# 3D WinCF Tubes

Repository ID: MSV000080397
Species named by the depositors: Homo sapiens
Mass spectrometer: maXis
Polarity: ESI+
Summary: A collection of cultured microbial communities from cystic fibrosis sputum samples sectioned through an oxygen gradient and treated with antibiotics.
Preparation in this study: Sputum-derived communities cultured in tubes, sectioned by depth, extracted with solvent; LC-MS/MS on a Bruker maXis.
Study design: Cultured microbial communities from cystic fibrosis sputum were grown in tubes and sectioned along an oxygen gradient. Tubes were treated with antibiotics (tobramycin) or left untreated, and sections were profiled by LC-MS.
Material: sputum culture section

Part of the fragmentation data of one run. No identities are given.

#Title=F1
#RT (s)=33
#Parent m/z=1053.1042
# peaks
924.011,0.08
923.007,0.29
922.008,1.00
791.421,0.04
756.435,0.07
220.033,0.04
190.008,0.07
138.087,0.05
132.100,0.14
$$$$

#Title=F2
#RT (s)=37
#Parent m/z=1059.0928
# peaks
923.001,0.13
922.012,0.36
710.935,0.04
220.031,0.10
189.064,0.05
188.067,0.04
139.090,0.12
138.089,1.00
136.059,0.04
133.089,0.04
122.066,0.09
121.062,0.71
112.889,0.04
103.053,0.05
91.051,0.05
$$$$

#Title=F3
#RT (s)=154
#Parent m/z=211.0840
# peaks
211.086,0.15
197.074,0.14
196.062,0.28
185.100,0.10
183.091,0.29
182.075,0.09
182.053,0.12
181.075,0.16
179.056,0.12
168.067,1.00
144.065,0.11
142.077,0.08
142.049,0.16
141.056,0.09
140.046,0.17
136.928,0.11
136.083,0.11
132.069,0.09
118.063,0.08
105.063,0.09
81.042,0.09
77.037,0.18
$$$$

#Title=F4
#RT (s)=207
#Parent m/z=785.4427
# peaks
785.436,0.17
751.529,0.10
590.143,0.10
516.456,0.12
458.227,0.12
414.214,0.11
409.282,0.20
399.298,0.13
361.163,0.14
360.162,0.19
359.211,0.11
359.154,1.00
328.219,0.24
311.217,0.14
310.209,0.26
301.162,0.10
296.198,0.16
240.098,0.11
231.085,0.10
226.118,0.19
184.033,0.11
177.075,0.10
$$$$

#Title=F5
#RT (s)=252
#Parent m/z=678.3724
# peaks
617.338,0.11
581.316,0.12
555.157,0.12
548.239,0.12
518.784,0.13
486.301,0.15
468.317,0.14
436.244,0.12
402.165,0.14
372.195,0.37
371.246,0.11
371.189,1.00
353.223,0.13
287.197,0.12
276.150,0.15
274.138,0.29
242.153,0.13
190.013,0.13
188.149,0.12
187.169,0.12
186.153,0.11
120.078,0.13
$$$$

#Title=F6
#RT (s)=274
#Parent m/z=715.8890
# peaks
645.368,0.13
644.360,0.17
627.327,0.12
558.907,0.18
532.976,0.12
517.251,0.17
500.253,0.13
461.250,0.14
423.400,0.13
419.808,0.13
380.053,0.14
368.206,0.16
341.151,0.15
339.196,0.16
302.150,0.13
300.152,1.00
290.986,0.13
244.890,0.14
234.168,0.15
199.176,0.14
195.106,0.24
115.084,0.12
$$$$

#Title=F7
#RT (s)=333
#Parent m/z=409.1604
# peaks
409.160,1.00
337.207,0.13
333.004,0.11
323.885,0.11
316.235,0.13
302.308,0.13
285.169,0.09
254.105,0.11
243.082,0.11
233.156,0.12
203.193,0.12
202.101,0.11
173.128,0.10
147.119,0.10
143.088,0.13
135.115,0.11
133.101,0.14
133.071,0.11
115.033,0.11
109.097,0.11
107.077,0.12
80.946,0.11
$$$$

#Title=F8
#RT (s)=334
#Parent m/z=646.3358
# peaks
610.992,0.11
605.477,0.12
546.345,0.09
526.314,0.13
425.119,0.15
405.945,0.11
396.884,0.09
393.087,0.10
378.945,0.10
343.066,0.15
316.200,0.10
301.210,0.11
261.168,0.39
260.162,1.00
257.102,0.12
256.257,0.09
202.109,0.10
168.938,0.13
164.928,0.09
140.987,0.12
109.063,0.15
95.079,0.13
$$$$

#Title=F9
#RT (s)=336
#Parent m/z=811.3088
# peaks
687.080,0.09
674.915,0.07
667.956,0.11
661.851,0.09
610.733,0.08
538.046,0.08
522.718,0.08
430.968,0.07
428.136,0.08
427.135,0.12
426.248,0.06
426.144,0.45
425.134,1.00
410.158,0.07
409.166,0.08
367.128,0.07
360.179,0.07
285.149,0.09
284.904,0.06
239.128,0.07
184.073,0.14
162.043,0.06
$$$$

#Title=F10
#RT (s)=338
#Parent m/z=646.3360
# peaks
589.182,0.12
535.125,0.09
520.275,0.14
477.186,0.09
426.888,0.09
410.156,0.10
409.161,0.31
357.937,0.12
337.127,0.09
332.188,0.12
306.996,0.11
284.203,0.14
284.173,0.09
261.165,0.15
260.162,1.00
177.056,0.10
176.065,0.10
167.082,0.14
142.077,0.15
130.100,0.10
124.990,0.09
49.955,0.11
$$$$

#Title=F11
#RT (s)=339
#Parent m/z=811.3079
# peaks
428.137,0.03
427.136,0.12
426.139,0.24
425.202,0.04
425.134,1.00
$$$$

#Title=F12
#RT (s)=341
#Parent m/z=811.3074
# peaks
508.853,0.03
428.133,0.04
427.175,0.05
427.136,0.12
426.139,0.28
425.135,1.00
421.332,0.03
261.115,0.03
184.068,0.03
58.059,0.03
$$$$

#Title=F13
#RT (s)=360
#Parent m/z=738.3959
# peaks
683.365,0.14
679.099,0.10
617.289,0.11
600.805,0.11
543.964,0.10
508.754,0.11
488.834,0.10
472.102,0.15
463.999,0.10
462.155,0.10
409.179,0.20
367.207,0.11
360.213,0.13
354.215,0.11
353.212,0.40
352.208,1.00
350.239,0.14
333.360,0.13
289.060,0.14
272.063,0.12
135.000,0.11
107.090,0.15
$$$$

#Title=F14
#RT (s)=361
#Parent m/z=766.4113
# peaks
708.844,0.11
594.943,0.14
575.791,0.11
509.185,0.11
447.092,0.12
439.202,0.14
438.198,0.47
437.192,1.00
436.188,0.12
409.128,0.12
408.107,0.14
405.937,0.11
383.272,0.15
352.210,0.16
291.179,0.11
268.272,0.12
260.075,0.13
244.057,0.11
210.920,0.12
185.081,0.12
176.059,0.11
106.948,0.10
$$$$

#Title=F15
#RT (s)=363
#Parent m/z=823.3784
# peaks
812.065,0.07
787.264,0.07
738.128,0.07
627.047,0.09
611.868,0.07
590.969,0.08
579.126,0.07
551.520,0.08
459.177,0.08
440.211,0.09
439.196,0.15
438.196,0.44
437.194,1.00
433.241,0.07
415.222,0.07
409.168,0.08
370.774,0.08
370.349,0.08
235.200,0.08
191.065,0.08
162.051,0.07
119.083,0.08
$$$$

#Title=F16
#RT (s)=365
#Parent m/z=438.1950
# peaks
438.195,1.00
417.789,0.05
398.815,0.05
377.066,0.04
324.204,0.04
307.034,0.04
304.118,0.04
303.117,0.08
288.137,0.04
202.100,0.04
192.071,0.04
178.973,0.03
177.154,0.04
159.038,0.03
157.071,0.04
143.998,0.04
135.078,0.04
123.108,0.04
120.087,0.04
119.081,0.06
107.086,0.04
92.054,0.05
$$$$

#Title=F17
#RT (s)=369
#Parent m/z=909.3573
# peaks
623.116,0.06
523.364,0.05
500.155,0.10
499.165,0.33
497.152,0.07
496.151,0.08
495.147,0.23
493.338,0.09
491.130,0.10
489.130,0.06
453.155,0.06
439.206,0.12
438.193,0.51
437.483,0.06
437.310,0.06
437.193,1.00
431.195,0.07
395.950,0.06
343.324,0.07
186.074,0.06
163.060,0.06
83.057,0.06
$$$$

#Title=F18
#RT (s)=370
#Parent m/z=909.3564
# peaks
847.471,0.06
568.972,0.06
508.800,0.09
500.176,0.06
499.162,0.20
497.256,0.06
497.139,0.06
495.147,0.15
493.342,0.06
492.128,0.06
491.131,0.11
489.112,0.06
471.170,0.09
439.204,0.07
438.194,0.39
437.269,0.05
437.193,1.00
359.097,0.06
345.161,0.05
258.920,0.07
217.152,0.07
165.130,0.07
$$$$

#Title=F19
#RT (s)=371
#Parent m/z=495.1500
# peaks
453.199,0.07
453.163,0.06
443.769,0.07
438.195,0.42
437.191,1.00
415.259,0.07
380.045,0.06
342.900,0.08
295.090,0.07
280.962,0.07
232.913,0.06
228.905,0.07
219.175,0.08
216.921,0.07
213.166,0.07
189.124,0.07
184.071,0.21
159.074,0.07
124.998,0.07
119.080,0.08
98.981,0.07
93.066,0.07
$$$$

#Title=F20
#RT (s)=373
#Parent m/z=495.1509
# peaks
455.288,0.12
451.165,0.12
438.194,0.09
437.193,1.00
426.256,0.13
423.662,0.09
383.241,0.10
373.021,0.09
356.919,0.09
336.992,0.11
329.026,0.13
313.221,0.12
271.938,0.09
200.111,0.09
185.072,0.13
184.068,0.62
161.045,0.09
144.976,0.12
128.953,0.09
124.995,0.11
107.964,0.13
98.987,0.15
$$$$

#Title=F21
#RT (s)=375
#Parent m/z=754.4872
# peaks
625.298,0.07
608.064,0.06
544.169,0.07
534.911,0.06
454.161,0.06
453.168,0.07
439.197,0.11
438.200,0.17
437.281,0.07
437.241,0.13
437.191,1.00
338.165,0.06
328.936,0.06
312.289,0.06
281.139,0.09
240.804,0.06
184.070,0.22
178.945,0.08
169.129,0.07
164.003,0.06
145.995,0.07
135.000,0.10
$$$$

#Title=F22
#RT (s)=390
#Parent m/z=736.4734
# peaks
734.535,0.13
625.510,0.11
597.482,0.11
565.907,0.11
557.056,0.14
542.317,0.11
500.110,0.10
468.085,0.13
439.191,0.12
438.194,0.38
437.263,0.10
437.195,0.74
372.955,0.14
322.263,0.14
312.774,0.12
282.286,0.26
218.093,0.15
185.072,0.11
184.072,1.00
166.064,0.11
152.108,0.10
138.057,0.20
$$$$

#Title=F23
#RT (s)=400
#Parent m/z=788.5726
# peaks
786.594,0.19
650.936,0.13
606.662,0.15
606.560,0.16
604.514,0.12
509.181,0.17
437.189,0.12
392.028,0.13
387.992,0.13
338.900,0.12
329.238,0.12
301.214,0.14
263.240,0.13
249.261,0.14
240.147,0.13
191.015,0.13
185.075,0.25
184.071,1.00
175.122,0.13
143.113,0.13
132.991,0.17
117.089,0.26
$$$$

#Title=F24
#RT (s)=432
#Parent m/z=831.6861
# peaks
831.682,0.11
829.670,0.11
783.464,0.13
713.158,0.11
689.637,0.15
649.515,0.12
648.595,0.14
641.355,0.10
578.729,0.10
457.330,0.11
456.162,0.10
385.041,0.10
341.319,0.13
313.045,0.10
302.893,0.11
231.121,0.11
185.076,0.23
184.070,1.00
166.059,0.12
162.005,0.12
134.995,0.11
124.052,0.11
$$$$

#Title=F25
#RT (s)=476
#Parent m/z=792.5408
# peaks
790.527,0.18
714.471,0.18
667.489,0.21
660.588,0.19
651.553,0.21
635.527,0.18
616.518,0.29
607.551,0.27
606.557,0.35
605.546,0.61
543.422,0.16
534.403,0.17
533.414,0.43
448.253,0.16
337.989,0.19
270.903,0.18
268.282,0.16
213.120,0.19
184.072,1.00
172.102,0.18
146.982,0.17
136.060,0.18
$$$$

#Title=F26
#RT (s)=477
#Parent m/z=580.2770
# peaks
580.281,1.00
578.509,0.22
507.070,0.24
501.389,0.22
439.366,0.31
410.359,0.29
396.358,0.23
395.436,0.26
395.343,0.24
282.273,0.32
268.100,0.22
250.172,0.25
248.148,0.31
220.930,0.23
206.071,0.25
184.065,0.23
166.056,0.30
123.079,0.26
123.022,0.22
119.083,0.26
111.110,0.23
86.094,0.21
$$$$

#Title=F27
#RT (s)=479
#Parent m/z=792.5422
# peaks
789.519,0.10
789.444,0.11
656.446,0.10
653.556,0.15
649.511,0.10
635.905,0.10
615.499,0.15
606.552,0.29
605.549,0.27
603.529,0.11
533.419,0.11
373.313,0.10
340.294,0.14
339.289,0.11
329.026,0.09
275.959,0.10
265.259,0.20
185.076,0.22
184.072,1.00
182.018,0.10
149.154,0.10
123.112,0.10
$$$$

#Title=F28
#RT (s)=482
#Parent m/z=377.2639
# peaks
377.263,0.52
354.167,0.29
321.232,0.38
312.215,0.37
264.263,0.38
239.220,0.28
221.092,0.32
220.097,0.34
210.103,0.36
209.104,0.36
203.173,0.30
195.122,0.34
195.083,0.44
184.069,0.35
182.081,1.00
179.141,0.35
175.148,0.29
171.131,0.40
115.069,0.36
111.897,0.45
104.067,0.37
86.090,0.48
$$$$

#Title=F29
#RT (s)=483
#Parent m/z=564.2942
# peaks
562.439,0.16
463.202,0.12
444.208,0.13
353.221,0.11
310.328,0.20
309.194,0.11
282.271,0.15
279.128,0.12
152.010,0.11
151.070,0.12
137.091,0.12
133.063,0.26
129.097,0.12
129.051,0.21
119.083,1.00
117.089,0.11
108.090,0.13
104.006,0.13
101.019,0.11
91.053,0.11
84.079,0.11
80.944,0.12
$$$$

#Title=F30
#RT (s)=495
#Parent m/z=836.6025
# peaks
833.643,0.19
832.693,0.13
781.546,0.16
778.607,0.14
774.500,0.15
736.444,0.10
670.625,0.12
578.518,0.18
577.518,0.15
563.536,0.10
483.250,0.10
335.272,0.11
326.136,0.12
313.104,0.11
308.105,0.11
240.119,0.10
205.094,0.10
185.075,0.31
184.071,1.00
129.129,0.11
123.115,0.10
86.090,0.12
$$$$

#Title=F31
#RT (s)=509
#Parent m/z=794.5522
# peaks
737.474,0.34
666.485,0.18
653.545,0.27
636.525,0.27
635.521,0.26
617.514,0.65
613.467,0.38
607.553,0.32
606.558,0.29
605.540,0.51
603.517,0.23
536.502,0.18
536.439,0.69
535.490,0.24
535.432,0.94
482.327,0.18
375.779,0.19
341.310,0.26
185.076,0.37
184.070,1.00
94.069,0.16
86.095,0.21
$$$$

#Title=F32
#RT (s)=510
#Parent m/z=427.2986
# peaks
411.186,0.09
355.186,0.09
349.206,0.10
327.312,0.09
326.302,0.14
297.283,0.08
277.222,0.10
268.297,0.14
203.032,0.09
202.107,0.09
184.075,0.08
178.158,0.09
171.018,0.14
162.125,0.08
159.020,1.00
157.039,0.10
143.025,0.10
120.077,0.17
112.059,0.09
111.052,0.37
97.035,0.09
82.028,0.09
$$$$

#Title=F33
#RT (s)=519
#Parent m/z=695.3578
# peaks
693.509,0.15
691.317,0.14
659.284,1.00
641.531,0.14
638.312,0.18
637.299,0.45
582.246,0.15
581.243,0.59
569.611,0.14
478.312,0.14
393.087,0.12
382.129,0.12
354.186,0.13
282.286,0.14
241.192,0.12
208.105,0.12
195.136,0.14
186.080,0.16
184.068,0.35
162.104,0.15
146.981,0.12
137.131,0.15
$$$$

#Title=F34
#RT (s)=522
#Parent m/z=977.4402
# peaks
977.443,0.11
813.505,0.11
784.583,0.16
719.240,0.11
661.276,0.14
660.803,0.13
660.283,0.28
659.380,0.12
659.286,0.87
655.327,0.13
654.335,0.44
639.353,0.13
638.313,0.61
637.304,1.00
633.731,0.10
343.305,0.17
341.219,0.11
339.246,0.17
337.104,0.30
336.933,0.13
323.206,0.11
314.270,0.11
$$$$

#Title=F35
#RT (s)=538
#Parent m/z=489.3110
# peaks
489.310,1.00
447.344,0.07
445.336,0.12
396.302,0.09
395.353,0.07
389.332,0.10
377.206,0.08
358.159,0.11
326.280,0.08
312.173,0.08
307.112,0.08
282.079,0.09
267.267,0.07
264.266,0.07
263.082,0.07
225.071,0.11
201.062,0.09
200.069,0.07
166.084,0.09
146.096,0.13
123.079,0.10
120.079,0.16
$$$$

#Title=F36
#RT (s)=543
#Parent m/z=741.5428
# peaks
741.546,0.16
683.489,0.33
682.483,0.40
604.540,0.29
603.534,0.69
602.581,0.14
602.518,0.15
601.517,0.37
600.508,0.23
599.499,0.35
559.478,0.16
558.481,0.31
537.524,0.12
520.258,0.11
313.266,0.12
265.250,0.34
199.150,0.12
184.072,1.00
164.005,0.47
146.978,0.15
124.012,0.11
95.083,0.13
$$$$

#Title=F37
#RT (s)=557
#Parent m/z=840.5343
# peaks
838.571,0.08
836.425,0.09
785.566,0.08
783.561,0.11
782.566,0.31
781.571,0.10
780.525,0.09
779.498,0.10
778.604,0.08
723.499,0.09
658.575,0.07
658.521,0.09
547.290,0.07
520.385,0.09
496.406,0.07
305.977,0.11
264.261,0.11
239.233,0.07
185.072,0.14
184.072,1.00
176.060,0.07
86.094,0.08
$$$$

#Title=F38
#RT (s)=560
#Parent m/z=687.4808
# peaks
687.479,1.00
685.640,0.17
685.442,0.41
626.570,0.15
618.519,0.22
615.497,0.15
588.391,0.17
559.358,0.16
547.461,0.15
400.353,0.16
358.261,0.17
357.324,0.20
351.207,0.20
271.208,0.17
215.144,0.24
184.069,0.50
173.102,0.18
171.102,0.17
165.030,0.19
160.131,0.15
130.095,0.21
116.080,0.17
$$$$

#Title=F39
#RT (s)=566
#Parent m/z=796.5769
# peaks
782.582,0.16
780.560,0.10
740.567,0.13
738.462,0.10
723.483,0.14
659.596,0.11
655.568,0.16
592.483,0.10
418.189,0.11
373.236,0.10
257.211,0.10
185.080,0.25
184.102,0.15
184.071,1.00
166.072,0.13
146.980,0.13
133.083,0.10
126.055,0.11
96.084,0.16
89.057,0.11
86.092,0.14
81.067,0.11
$$$$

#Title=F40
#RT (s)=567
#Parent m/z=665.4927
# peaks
665.496,1.00
663.480,0.08
607.405,0.07
552.325,0.16
551.332,0.09
526.452,0.08
496.265,0.13
495.262,0.14
440.197,0.06
439.195,0.12
430.148,0.06
409.254,0.09
370.350,0.07
353.229,0.25
351.249,0.10
313.270,0.08
311.293,0.10
282.279,0.07
279.220,0.08
264.271,0.11
252.268,0.10
151.144,0.07
$$$$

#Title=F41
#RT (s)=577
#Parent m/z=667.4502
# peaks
665.494,1.00
664.480,0.22
629.488,0.17
435.299,0.17
407.300,0.17
377.254,0.15
341.181,0.14
261.174,0.21
233.175,0.16
227.198,0.15
227.130,0.24
204.127,0.14
203.125,0.40
200.118,0.21
177.135,0.13
175.129,0.28
145.080,0.16
133.082,0.13
118.090,0.13
117.088,0.19
90.098,0.14
87.040,0.34
$$$$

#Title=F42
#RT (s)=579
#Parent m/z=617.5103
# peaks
617.512,1.00
615.576,0.39
615.423,0.10
615.375,0.11
522.351,0.09
507.380,0.10
498.512,0.09
461.229,0.10
441.344,0.11
391.769,0.09
383.308,0.09
359.339,0.11
332.316,0.10
329.239,0.10
306.189,0.10
269.130,0.10
246.230,0.09
227.227,0.12
140.071,0.13
133.109,0.14
125.066,0.11
123.114,0.10
$$$$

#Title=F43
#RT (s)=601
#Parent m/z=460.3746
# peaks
460.372,1.00
458.315,0.17
433.369,0.07
419.336,0.13
418.327,0.47
376.156,0.09
373.320,0.07
337.342,0.07
299.295,0.09
292.113,0.07
242.249,0.08
237.226,0.07
222.154,0.08
205.187,0.07
201.158,0.10
196.098,0.09
155.087,0.08
154.078,0.06
147.087,0.07
135.113,0.07
125.067,0.10
124.083,0.09
$$$$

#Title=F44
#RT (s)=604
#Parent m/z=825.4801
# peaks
825.485,0.43
822.655,0.25
822.561,0.23
757.667,0.21
753.317,0.19
725.554,0.38
681.604,0.21
648.628,0.22
521.382,0.20
505.401,0.21
306.981,0.44
305.976,0.52
290.247,0.23
283.999,0.21
264.272,0.31
240.088,0.21
184.070,1.00
173.115,0.21
163.149,0.21
133.085,0.22
98.068,0.23
66.981,0.29
$$$$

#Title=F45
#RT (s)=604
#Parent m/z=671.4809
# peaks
671.485,1.00
669.468,0.29
655.605,0.11
630.461,0.11
598.414,0.11
506.268,0.11
399.228,0.10
391.300,0.11
375.270,0.11
333.203,0.17
319.224,0.17
303.069,0.11
294.230,0.15
287.271,0.10
284.290,0.12
216.142,0.11
213.151,0.12
177.162,0.11
156.141,0.16
154.096,0.12
138.127,0.11
135.078,0.13
$$$$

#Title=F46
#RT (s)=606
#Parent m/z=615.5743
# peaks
615.576,1.00
613.334,0.16
578.521,0.19
369.281,0.13
339.289,0.12
334.190,0.12
295.188,0.14
287.139,0.15
271.158,0.14
265.253,0.19
253.155,0.12
220.135,0.14
215.161,0.15
211.141,0.15
208.099,0.16
202.106,0.14
183.210,0.14
145.076,0.15
138.051,0.16
133.084,0.14
123.119,0.15
89.057,0.14
$$$$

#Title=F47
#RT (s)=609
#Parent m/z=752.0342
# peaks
749.536,0.22
749.485,0.19
748.618,0.25
726.557,0.33
725.557,0.32
694.516,0.21
607.560,0.23
347.243,0.16
319.207,0.28
291.224,0.20
261.163,0.33
256.185,0.16
250.172,0.16
229.138,0.28
203.124,0.55
200.118,0.48
184.071,1.00
175.129,0.18
164.014,0.18
145.078,0.16
117.086,0.16
87.044,0.76
$$$$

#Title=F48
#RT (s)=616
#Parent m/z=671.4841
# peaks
671.481,1.00
669.469,0.61
655.326,0.18
618.510,0.18
600.494,0.22
591.452,0.17
517.428,0.25
397.245,0.18
351.250,0.30
339.288,0.20
338.270,0.18
319.226,0.70
298.206,0.18
283.258,0.23
247.228,0.18
183.139,0.22
165.128,0.20
157.119,0.43
140.111,0.17
95.083,0.34
87.042,0.19
81.064,0.17
$$$$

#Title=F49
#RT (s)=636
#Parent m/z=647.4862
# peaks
647.487,1.00
645.465,0.28
644.592,0.06
596.100,0.04
586.428,0.04
558.514,0.05
547.399,0.05
533.384,0.07
507.367,0.05
391.240,0.06
353.266,0.05
341.986,0.04
335.219,0.12
333.202,0.05
315.287,0.07
313.275,0.08
282.277,0.05
274.236,0.05
265.268,0.04
264.267,0.29
252.266,0.07
184.068,0.05
$$$$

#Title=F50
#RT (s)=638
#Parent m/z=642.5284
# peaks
605.472,0.25
589.479,0.16
508.411,0.20
507.405,0.27
468.372,0.33
467.370,0.33
367.248,0.22
351.245,0.32
343.313,0.17
313.270,1.00
293.207,0.99
275.202,0.18
227.126,0.21
225.104,0.16
222.980,0.15
213.105,0.18
195.140,0.19
149.096,0.17
113.129,0.16
109.099,0.26
99.080,0.23
97.097,0.17
$$$$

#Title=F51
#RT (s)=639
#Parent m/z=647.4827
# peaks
647.486,1.00
645.470,0.92
591.501,0.05
564.546,0.06
437.189,0.06
421.365,0.06
391.240,0.06
389.234,0.07
335.219,0.19
334.199,0.08
333.201,0.11
313.278,0.08
310.174,0.05
268.077,0.05
265.268,0.10
264.308,0.06
264.269,0.14
241.211,0.06
177.109,0.05
142.130,0.06
124.083,0.05
122.100,0.05
$$$$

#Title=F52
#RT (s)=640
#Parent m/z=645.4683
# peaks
645.467,1.00
643.519,0.08
589.467,0.08
547.401,0.08
507.386,0.09
486.473,0.07
467.369,0.09
391.267,0.08
389.229,0.09
336.218,0.11
333.204,0.12
313.271,0.22
301.286,0.07
279.227,0.08
227.120,0.15
193.120,0.09
176.155,0.07
162.036,0.08
161.121,0.07
124.112,0.07
109.099,0.07
95.083,0.07
$$$$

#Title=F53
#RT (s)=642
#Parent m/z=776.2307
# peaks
756.554,0.12
721.476,0.17
633.573,0.13
597.483,0.22
431.084,0.15
429.083,0.19
416.033,0.18
372.098,0.11
371.100,0.21
359.022,0.12
357.067,0.15
356.065,0.31
355.067,0.39
299.060,0.16
297.076,0.15
285.008,0.12
223.064,0.20
185.073,0.17
184.072,1.00
146.979,0.22
124.084,0.12
87.043,0.14
$$$$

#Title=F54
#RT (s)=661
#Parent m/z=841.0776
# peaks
839.513,0.21
838.516,0.26
837.669,0.20
836.650,0.20
832.515,0.19
782.579,0.17
780.545,0.28
673.441,0.18
493.320,0.20
313.723,0.17
258.153,0.18
233.170,0.26
229.137,0.39
218.182,0.22
215.163,0.19
203.128,0.67
200.117,0.20
175.133,0.17
157.114,0.18
117.089,0.17
103.025,0.19
87.040,1.00
$$$$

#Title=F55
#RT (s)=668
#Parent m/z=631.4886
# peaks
631.486,1.00
629.591,0.25
629.473,0.51
629.420,0.13
628.519,0.12
628.461,0.17
575.520,0.14
543.537,0.13
475.408,0.13
439.241,0.12
406.218,0.13
310.314,0.12
291.188,0.13
283.199,0.12
281.108,0.12
275.194,0.13
265.268,0.12
264.260,0.22
261.125,0.12
144.073,0.14
133.085,0.15
105.067,0.14
$$$$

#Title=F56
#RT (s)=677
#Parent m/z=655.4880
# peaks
655.488,1.00
652.681,0.13
618.517,0.13
617.511,0.17
610.334,0.13
601.521,0.12
521.391,0.14
415.270,0.13
339.278,0.16
336.260,0.17
319.224,0.13
312.299,0.12
293.163,0.15
266.268,0.13
265.269,0.27
262.144,0.13
233.220,0.12
171.112,0.13
144.077,0.16
138.134,0.14
135.007,0.14
95.080,0.12
$$$$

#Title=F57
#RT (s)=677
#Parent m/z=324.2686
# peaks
324.271,1.00
310.167,0.10
298.075,0.10
282.145,0.08
271.054,0.15
266.244,0.12
253.168,0.08
239.134,0.09
231.018,0.08
190.093,0.14
178.076,0.09
162.043,0.13
136.055,0.14
126.039,0.11
113.020,0.07
112.019,0.37
99.050,0.10
99.010,0.37
$$$$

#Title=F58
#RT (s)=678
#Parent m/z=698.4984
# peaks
695.570,0.09
681.478,0.10
665.524,0.09
632.487,0.09
631.490,0.12
629.535,0.08
547.397,0.08
313.299,0.08
311.292,0.11
236.171,0.09
225.125,0.09
199.207,0.10
184.071,0.14
175.131,0.14
135.076,0.16
133.083,0.13
121.096,0.10
120.086,0.14
119.082,1.00
117.067,0.09
115.072,0.08
85.983,0.08
$$$$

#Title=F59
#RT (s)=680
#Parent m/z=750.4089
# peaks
750.407,0.04
714.397,0.03
712.382,0.15
711.381,0.47
710.382,0.55
709.379,1.00
707.312,0.04
615.486,0.03
606.553,0.05
605.543,0.05
393.294,0.03
279.236,0.03
231.152,0.03
200.123,0.04
184.070,0.06
137.113,0.04
120.959,0.03
117.087,0.07
109.099,0.03
95.084,0.03
81.073,0.03
$$$$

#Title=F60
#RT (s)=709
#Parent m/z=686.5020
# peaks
684.976,0.12
586.445,0.19
530.379,0.17
477.314,0.12
475.301,0.15
474.306,0.24
454.742,0.16
436.783,0.13
346.944,0.13
309.199,0.13
298.018,0.15
279.232,0.15
271.264,0.13
249.158,0.13
234.175,0.15
226.950,0.15
195.104,0.12
177.114,0.14
146.084,0.16
135.114,0.12
109.097,0.14
101.069,1.00
$$$$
